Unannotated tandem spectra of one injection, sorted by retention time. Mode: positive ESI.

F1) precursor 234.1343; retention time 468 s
188.0039	999
207.0412	170
164.9922	162
131.9727	157
216.9875	157
156.0722	140
192.9750	128
155.9756	123
157.9875	111
186.0051	111
212.0994	111
208.8923	106
210.9585	102
137.0048	94
180.9869	94
189.8763	89
151.9716	77
210.9904	77
166.9413	72
107.9589	68
193.9739	68
189.0044	60

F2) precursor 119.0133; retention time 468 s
108.0153	999
100.1008	592
97.0065	456
90.9495	419
117.0424	370
106.0216	345
113.9392	345
113.9676	345
107.9439	321
103.9505	271
100.0733	259
91.9439	247
78.9291	234
98.9503	160

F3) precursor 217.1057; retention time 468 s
217.1028	999
133.9290	280
174.9572	170
151.9350	127
173.9725	127
180.9762	107
105.9335	93
195.0201	90
192.9868	87
201.0187	87
157.0993	77
174.9758	73
109.1005	70
166.9517	70
192.9649	67
193.9628	67
169.9503	63
153.9329	53
199.0974	53
177.0212	50
193.0633	37

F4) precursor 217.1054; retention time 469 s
217.1055	999
195.1038	133
135.1205	124
148.9928	124
160.9750	106
131.9773	100
151.9407	100
153.0214	100
173.9907	91
205.0818	91
201.0775	75
194.9399	66
97.9629	63
152.9660	63
177.1636	63
155.9776	60
192.9957	57
212.8901	57
172.0056	51
176.0244	51
209.8878	48
174.9742	45
142.9518	42
143.0895	36
174.0236	36

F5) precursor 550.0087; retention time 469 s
526.9974	999
133.9693	249
115.9599	217
526.0013	112
527.9926	108
470.9961	72
527.4809	68
538.5105	66
482.7436	56
310.9673	54
469.1474	54
341.2025	53
226.9896	49
486.9568	49
499.7039	47
501.8209	47
247.9378	46
353.2415	46
427.0390	46
430.3834	45
474.9778	45
497.4693	45
248.9152	43
329.9758	42
479.8146	41
539.0054	41
422.8223	39
470.7668	39

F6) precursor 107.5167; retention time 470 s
95.0132	999
93.0180	421
102.9446	406
97.0037	343
103.9645	187

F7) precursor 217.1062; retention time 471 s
217.1062	999
151.9351	137
174.9529	131
131.9354	97
147.9380	94
85.0896	91
160.9438	88
167.0789	74
185.0518	74
154.9792	71
99.0393	66
126.9702	66
133.9225	63
152.1485	63
210.9952	63
144.9568	60
173.9806	57
200.1254	57
194.9796	54
169.9868	49
167.9604	46
185.9671	46
143.9538	31

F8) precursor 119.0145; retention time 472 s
117.0143	999
119.0129	819
98.9450	759
108.0179	739
113.0237	719
80.9403	539
91.0531	420
94.9399	380
111.9700	320
116.0140	320

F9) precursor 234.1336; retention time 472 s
188.0004	999
164.9863	817
192.9821	333
160.1042	210
97.0974	187
147.9760	178
187.8812	160
155.9764	150
205.1990	146
217.1128	146
191.1121	141
190.9862	137
191.9516	137
95.0827	128
116.9663	128
180.0623	128
217.9809	128
137.1310	110
149.9413	110
161.0229	110
210.9577	100
212.0152	100
150.9325	96
169.9484	96
170.9163	96
195.0177	96
168.9419	91
193.9773	91

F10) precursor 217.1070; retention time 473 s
217.1060	999
125.9903	118
146.9732	111
173.9781	111
149.9848	107
161.0185	86
178.9725	83
109.0894	80
150.9708	80
175.9605	80
97.9625	76
201.0462	76
153.1205	73
193.9543	69
210.9676	69
195.0202	66
151.9424	59
176.9767	48
192.9602	48
153.9271	45
156.9890	41

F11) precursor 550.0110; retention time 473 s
526.9936	999
527.4974	644
115.9545	210
113.9662	174
133.9703	124
474.4542	121
538.0102	121
356.0221	109
245.9321	106
166.0265	100
131.9752	98
335.8694	95
393.0227	95
438.7094	95
133.9569	92
458.9590	92
472.9478	92
535.9846	92
256.9642	86
547.3660	86
228.9158	83
254.9886	83
320.9467	83
441.1314	83
528.4807	83
259.9355	80
488.7628	80
493.9640	80

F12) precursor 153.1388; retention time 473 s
153.1386	999
113.9634	228
109.9559	223
131.9739	145
107.9593	109
111.9678	52
148.9757	52
125.1113	45
135.1054	45
133.9217	40

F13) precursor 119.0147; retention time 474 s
113.9614	999
108.0130	671
108.9596	547
92.0552	468
91.0528	453
112.9490	453
97.0158	437
110.9079	344
112.9790	328
83.0725	312
111.9683	297
103.9554	234

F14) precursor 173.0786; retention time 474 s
173.0805	999
149.9383	537
131.9309	307
157.1223	195
150.0129	125
148.9794	100
156.9756	100
139.0208	97
131.9778	90
130.0888	82
88.0118	80
167.0194	77
97.0072	75
167.9739	70
154.9335	67
97.0956	65
153.0360	62
150.9736	60
85.9438	57
131.9994	57
161.0279	55
109.9692	52
160.9684	50
137.9573	47
144.9387	42
149.9622	42
139.1089	40
143.9701	40

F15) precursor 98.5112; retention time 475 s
87.0028	999
96.0087	682
77.9980	136
90.9464	71
97.0084	29
86.0042	27
87.0662	20

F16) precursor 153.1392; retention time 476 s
153.1383	999
113.9656	136
130.9339	104
135.0996	94
131.9789	69
129.9829	64
84.9593	57
127.9840	57
109.9579	52
133.9292	52
136.1098	52
148.9726	49
126.9728	47
125.0599	39
107.9579	35
134.0580	27

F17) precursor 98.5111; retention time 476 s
87.0023	999
96.0084	827
86.0065	102
77.9966	71
90.9457	53
95.0109	42
90.0046	21

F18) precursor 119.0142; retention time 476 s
108.0147	999
108.9468	946
119.0124	561
113.9636	456
80.9303	385
90.9377	333

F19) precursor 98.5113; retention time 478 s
87.0030	999
96.0086	868
90.9461	93
77.9940	71
86.0074	70
95.0108	38
80.9405	30
87.8844	28
88.0034	22

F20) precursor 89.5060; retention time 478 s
87.0027	999
86.0049	132
77.9981	74
82.9954	25

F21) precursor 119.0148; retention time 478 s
76.9328	999
96.0079	564
97.0055	564
117.0114	564
98.9472	484
102.0879	484
97.9525	355

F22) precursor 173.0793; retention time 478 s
173.0793	999
131.9288	675
149.9408	520
150.0128	272
150.9733	129
148.9783	117
154.9727	110
155.9707	107
158.9754	107
132.0031	95
111.9912	93
169.9545	60
104.0072	55
160.9868	55
167.9501	55
140.9725	52
153.9590	52
130.9920	50
109.9584	48
132.9481	48
139.0200	48
150.9458	48
151.9425	43
121.9558	41
145.0303	26

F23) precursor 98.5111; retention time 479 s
87.0028	999
96.0086	715
77.9978	143
90.9464	128
86.0062	88
97.0084	41
95.0090	35
88.0010	33

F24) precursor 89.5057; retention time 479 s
87.0027	999
77.9976	170
86.0048	136
77.0013	20

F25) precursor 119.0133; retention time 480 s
98.9453	999
108.0149	904
119.0105	809
107.0151	761
116.0206	761
107.9924	642
90.9629	523
100.0175	500

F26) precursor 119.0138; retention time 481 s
113.9646	999
108.0117	888
99.9441	777
90.9047	749
117.0134	749
90.9304	666
114.9521	583
80.9362	527
103.9481	416

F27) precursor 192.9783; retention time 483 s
151.9499	999
192.9820	578
169.9604	454
107.9595	351
164.9843	230
168.9458	197
148.9778	140
170.9693	130
114.9502	114
150.9501	97
187.9711	97
104.8979	94
109.9558	94
157.9864	94
123.9648	87
150.9317	84
153.9307	84
171.9639	80
123.1040	77
143.9774	77
186.9568	74
108.9593	70
146.9704	63
115.9418	60
153.9469	60
107.9375	53
129.9686	53
153.8185	47

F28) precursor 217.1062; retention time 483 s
217.1046	999
174.9522	274
133.9294	246
151.9370	229
194.0037	229
191.9727	160
130.9975	139
173.9818	135
132.9655	131
191.0046	115
193.0115	102
113.9639	94
140.0691	94
174.9888	94
162.9674	86
187.0170	86
195.0243	86
211.0223	86
107.0711	78
167.9634	78
159.1069	74
174.9228	74
155.9711	70
152.0990	65
201.0210	65
199.0022	61
171.9910	53
182.0421	49

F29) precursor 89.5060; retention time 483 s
87.0031	999
77.9961	66
76.9996	21

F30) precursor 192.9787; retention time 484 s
169.9619	999
151.9488	685
164.9866	504
107.9594	417
135.0422	333
192.9800	327
171.9907	155
168.9492	149
108.9619	142
168.0252	133
94.0744	120
161.0608	110
116.9570	97
120.0786	97
126.9729	94
174.9827	91
106.9873	87
130.9610	84
171.9553	84
121.9600	81
128.9336	78
152.9583	74
165.9866	74
176.1064	74
105.9659	71
145.9440	68
153.9743	68
157.9907	68

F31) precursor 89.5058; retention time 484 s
87.0031	999
77.9974	93
86.0051	76

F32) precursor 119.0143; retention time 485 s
117.0149	999
108.0135	874
94.9427	791
109.0242	791
108.0432	750
97.0090	604
96.0211	583
76.0385	541
98.9505	541
101.0540	437
100.0096	416
112.9781	396

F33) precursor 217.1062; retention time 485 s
217.1084	999
151.9381	172
155.9818	107
132.9676	104
174.9475	99
174.9832	99
212.9885	96
201.1537	91
131.0056	86
150.9660	83
169.9501	78
113.9678	73
195.0184	73
134.9286	70
162.0354	57
190.9910	55
111.9809	52
178.8738	49
194.9141	49
155.9496	47
172.0100	47
173.0892	44
184.9832	44
173.9871	42
179.9896	39
192.9875	36
195.9671	34
84.9567	29

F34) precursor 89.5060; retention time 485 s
87.0030	999
77.9979	94
86.0047	55

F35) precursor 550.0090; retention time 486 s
526.9947	999
527.5000	270
538.5045	171
115.9583	167
526.4961	82
133.9695	68
195.9585	68
321.9023	68
248.8060	67
525.9902	67
344.2870	63
175.9716	60
324.7936	56
453.3260	56
454.6568	56
502.1086	56
404.8896	55
473.9581	55
503.4385	55
458.2151	53
470.6751	53
527.9924	53
502.2791	51
94.9780	50
504.9475	50
319.9331	48
506.9272	48
524.0522	48

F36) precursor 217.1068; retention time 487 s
217.1051	999
174.9792	242
166.9469	164
210.0119	143
111.0405	139
181.0999	139
157.9954	135
214.0207	127
169.9263	123
123.0219	115
111.9821	106
131.0030	106
132.9616	106
193.9499	106
155.1434	90
192.9996	90
215.0151	90
177.0133	82
149.0377	78
176.9538	74
95.0833	70
140.0540	70
192.0003	70
156.9756	65
215.0877	65
206.9209	49
184.9523	45

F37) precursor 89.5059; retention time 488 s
87.0030	999
86.0047	84
77.9964	69

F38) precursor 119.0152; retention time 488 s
76.9328	999
113.9555	965
108.9412	930
91.9485	603
106.0389	568
89.0423	448
108.0195	448
90.9011	396
90.9441	379
90.9315	327
101.0571	293

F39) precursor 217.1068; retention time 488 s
217.1066	999
133.9244	189
193.0085	161
152.0224	114
151.9359	100
155.1055	100
161.0561	100
132.9929	96
195.9630	93
199.1093	93
113.9628	89
169.9494	89
191.9936	89
133.0724	86
155.0809	86
174.9918	86
135.9271	78
165.1578	78
188.0260	78
145.0290	75
123.9528	71
174.9547	68
164.0808	64
150.9930	61
116.9510	50
164.9829	50

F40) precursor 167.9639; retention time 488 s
151.0947	999
167.9620	450
84.9605	341
143.9998	237
86.9514	180
89.0611	156
150.0901	147
162.0081	128
123.9697	123
150.9339	118
132.9814	114
149.0744	109
153.9488	104
100.9905	95
125.9865	90
95.0833	85
151.9523	85
142.0882	80
149.9512	80
152.0968	80
82.9474	76
102.9661	66

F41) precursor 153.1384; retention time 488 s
153.1387	999
107.9599	153
142.0263	87
133.9258	62
137.0128	53
113.9339	47
97.9692	45
130.9656	42
131.9661	42
136.9553	42
108.9590	38
109.9584	38
125.9618	36
113.9637	34

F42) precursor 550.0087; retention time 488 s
526.9915	999
526.0004	181
527.4902	148
538.5043	134
151.9714	89
115.9573	80
319.9401	80
323.3922	77
490.6936	77
229.9206	75
526.5059	70
517.1559	65
527.9907	62
475.0634	59
247.9368	57
518.0183	57
175.9891	55
224.9712	55
175.8490	54
360.8431	54
529.3254	54
281.1682	52
337.9518	52
353.8857	50
95.0838	49
501.0998	49
134.9724	47
424.9808	47

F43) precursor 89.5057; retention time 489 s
87.0030	999
86.0057	59
77.9969	28

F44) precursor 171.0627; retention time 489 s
171.0628	999
131.9280	401
149.9419	194
132.0029	191
148.9776	191
148.0154	171
107.9585	122
150.0173	122
151.9406	93
90.9012	88
143.0135	72
142.9994	70
153.1260	70
160.0329	70
108.0905	60
113.9603	60
129.9316	60
147.9439	60
153.9510	52
130.0109	47
167.0156	44
121.0040	28

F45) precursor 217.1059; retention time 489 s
217.1021	999
173.9858	321
151.9386	261
133.9265	176
174.9559	171
174.0269	159
165.0368	129
110.0196	120
116.9937	116
199.0493	111
188.0981	107
111.9830	99
169.9508	99
214.0181	99
109.1039	90
121.0075	90
175.1009	90
195.0130	90
206.9084	90
177.9544	86
181.1523	86
192.9664	77
141.0096	73
161.9995	73
155.9774	69
174.9981	47

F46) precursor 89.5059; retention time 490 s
87.0024	999
86.0057	98
77.9970	56

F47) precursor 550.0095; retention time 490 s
526.9970	999
527.4982	398
538.5038	305
115.9579	151
527.9955	121
526.4780	113
530.9957	110
482.4879	100
547.3981	95
133.9713	93
536.0242	91
518.5091	78
515.4756	76
528.4990	67
393.2528	63
537.5020	63
321.1749	61
484.0614	60
500.3260	60
133.0311	58
454.8091	58
481.0311	56
486.3519	56
531.2334	56
247.9294	54
419.9911	54
524.0623	54
525.9682	54

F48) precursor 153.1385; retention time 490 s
153.1393	999
113.9633	107
108.9532	64
109.9589	58
133.9323	58
130.9339	56
135.0962	56
107.9580	44
130.9545	44
92.8970	42
137.9598	42
143.9968	40
133.9143	38
129.9788	32

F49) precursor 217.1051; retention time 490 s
217.1049	999
133.9288	257
151.9400	232
174.9935	123
192.9908	114
205.0724	95
162.0827	92
93.0682	84
187.1185	84
110.9096	75
181.0926	75
192.9611	75
193.9734	75
157.1180	70
193.9968	70
157.0304	64
144.9770	61
169.9500	61
95.0837	56
131.9858	56
134.9703	53
160.9259	53
144.8856	45
154.9866	45
173.9881	42
150.9724	36

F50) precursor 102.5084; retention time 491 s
88.0226	999
97.0272	369
79.0169	354
91.0007	142
100.0316	125
75.0111	112
99.0040	80
100.0069	62

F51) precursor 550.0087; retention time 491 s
526.9896	999
527.4980	202
115.9576	114
538.4949	102
530.9829	97
527.9804	85
520.2632	76
526.4954	70
400.8075	64
313.2757	62
338.9224	62
547.2426	62
414.1836	59
518.1235	59
396.4198	57
508.5263	57
314.7669	55
468.9863	55
510.2545	55
536.1272	55
74.9303	53
133.9703	53
245.9444	53
414.8468	53
491.7181	53
210.9323	51
271.0804	51
313.1597	51

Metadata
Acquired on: maXis
Study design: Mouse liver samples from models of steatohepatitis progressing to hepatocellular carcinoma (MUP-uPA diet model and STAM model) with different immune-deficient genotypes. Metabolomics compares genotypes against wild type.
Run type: blank
Study: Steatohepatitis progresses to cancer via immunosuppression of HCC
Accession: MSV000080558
